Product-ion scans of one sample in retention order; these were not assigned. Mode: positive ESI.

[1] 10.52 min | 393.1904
mz_array: [81.071,135.081,159.080,161.096,171.117,173.096,183.117,197.097,199.112,213.091,227.107,231.102,241.123,273.112,277.123,291.138,305.155,319.133,319.169,333.111,333.132,333.149,333.169,333.188,361.164,365.175,375.196,393.189]
intensity_array: [6,8,6,6,7,6,7,6,6,6,10,6,9,6,7,7,10,6,9,7,6,10,8,11,6,7,8,100]

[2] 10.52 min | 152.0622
mz_array: [57.965,81.071,81.097,96.089,110.068,110.927,124.076,124.084,148.836,152.062]
intensity_array: [1,2,1,1,1,1,2,2,1,100]

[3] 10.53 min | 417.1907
mz_array: [109.065,133.101,145.102,149.096,157.101,171.117,213.127,243.138,251.107,265.158,279.138,283.132,293.154,297.148,303.334,311.164,325.143,339.159,343.154,357.168,367.154,371.185,373.198,385.129,385.162,399.180,399.216,417.189]
intensity_array: [2,2,2,3,3,2,2,3,3,2,3,3,2,4,5,3,4,3,3,5,2,3,2,3,4,4,3,100]

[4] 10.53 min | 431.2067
mz_array: [95.086,149.096,173.096,209.133,213.091,218.880,223.112,251.107,265.122,283.134,293.117,297.112,303.346,307.133,311.128,325.143,339.123,339.159,353.175,357.170,371.149,371.186,381.170,385.201,399.144,399.180,413.196,431.205]
intensity_array: [4,4,4,3,3,3,4,4,3,3,4,3,4,3,3,3,3,3,5,3,4,4,3,5,4,6,7,100]

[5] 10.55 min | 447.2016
mz_array: [109.065,119.086,127.075,135.081,145.101,149.096,161.096,173.096,175.076,187.113,189.091,195.118,197.096,203.107,229.122,257.118,267.138,277.123,281.117,295.133,313.180,327.159,369.170,387.181,415.141,415.174,429.193,447.199]
intensity_array: [2,2,2,2,2,3,2,3,3,2,2,2,2,2,2,2,2,2,2,3,2,2,3,3,2,6,3,100]

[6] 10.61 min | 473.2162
mz_array: [81.071,95.086,107.086,121.101,123.081,145.101,147.081,173.096,175.076,189.091,211.111,215.107,217.085,229.123,235.148,265.123,267.138,279.138,303.339,339.160,367.191,395.185,413.159,413.197,441.191,455.205,455.242,473.215]
intensity_array: [4,4,4,4,4,4,4,3,4,4,4,4,4,4,3,4,4,4,8,4,4,4,4,5,5,5,7,100]

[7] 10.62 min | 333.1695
mz_array: [88.076,157.101,173.096,185.096,195.117,199.112,203.107,213.091,213.127,227.107,227.143,241.086,241.122,245.117,255.102,255.138,259.096,259.133,271.283,273.112,273.127,273.148,287.164,301.105,301.143,315.156,315.192,333.168]
intensity_array: [6,4,4,5,4,5,4,6,6,6,5,5,6,5,4,7,4,5,10,9,4,12,6,4,8,8,5,100]

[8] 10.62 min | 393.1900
mz_array: [109.065,119.086,121.102,133.101,135.080,157.101,211.112,213.091,213.127,227.107,291.138,297.149,305.117,305.154,319.172,333.112,333.148,333.169,333.186,347.165,347.201,357.168,361.166,365.174,365.212,375.196,375.230,393.187]
intensity_array: [12,10,10,9,10,12,10,9,9,13,12,9,9,11,14,9,15,12,11,9,9,9,9,11,9,9,10,100]

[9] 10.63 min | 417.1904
mz_array: [107.086,173.096,189.091,199.112,213.091,251.107,251.143,255.138,265.123,269.118,279.138,293.153,297.148,311.128,325.143,339.159,343.154,357.133,357.169,357.206,367.154,371.185,373.200,385.128,385.164,399.178,399.217,417.189]
intensity_array: [3,3,3,3,3,4,3,3,4,3,4,3,4,3,5,5,4,4,6,4,3,4,3,3,7,6,4,100]

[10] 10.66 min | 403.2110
mz_array: [107.086,119.086,135.081,145.101,173.096,220.073,223.112,227.107,241.122,251.143,255.138,265.123,269.117,283.133,283.169,297.148,311.128,311.164,325.144,329.138,329.175,343.152,343.190,359.184,371.148,371.184,385.202,403.210]
intensity_array: [5,5,5,5,6,5,5,5,5,5,6,7,5,6,6,7,5,5,6,5,5,13,8,5,9,7,5,100]

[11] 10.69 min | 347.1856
mz_array: [171.117,173.096,185.096,199.112,213.091,213.128,227.107,227.143,241.122,241.158,245.116,255.102,255.139,259.132,269.118,269.154,273.111,273.147,287.128,287.143,287.163,301.142,301.179,315.121,315.158,329.136,329.172,347.183]
intensity_array: [5,4,5,7,5,6,8,7,9,5,5,6,6,6,7,7,6,7,13,5,12,6,7,8,9,6,10,100]

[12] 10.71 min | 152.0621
mz_array: [71.895,74.084,81.071,92.058,93.071,96.090,106.074,108.090,110.060,110.069,110.105,111.081,124.076,124.084,124.121,128.910,134.105,152.062]
intensity_array: [1,1,1,2,2,2,1,2,2,2,2,1,1,2,1,1,3,100]

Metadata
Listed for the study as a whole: Synechococcus, environmental samples
MS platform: Orbitrap QExactive HF
Preparation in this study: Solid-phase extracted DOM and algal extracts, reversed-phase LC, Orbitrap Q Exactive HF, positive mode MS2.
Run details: material: marine DOM
Study: DOM Interlab-LCMS 2021 - lab15
MassIVE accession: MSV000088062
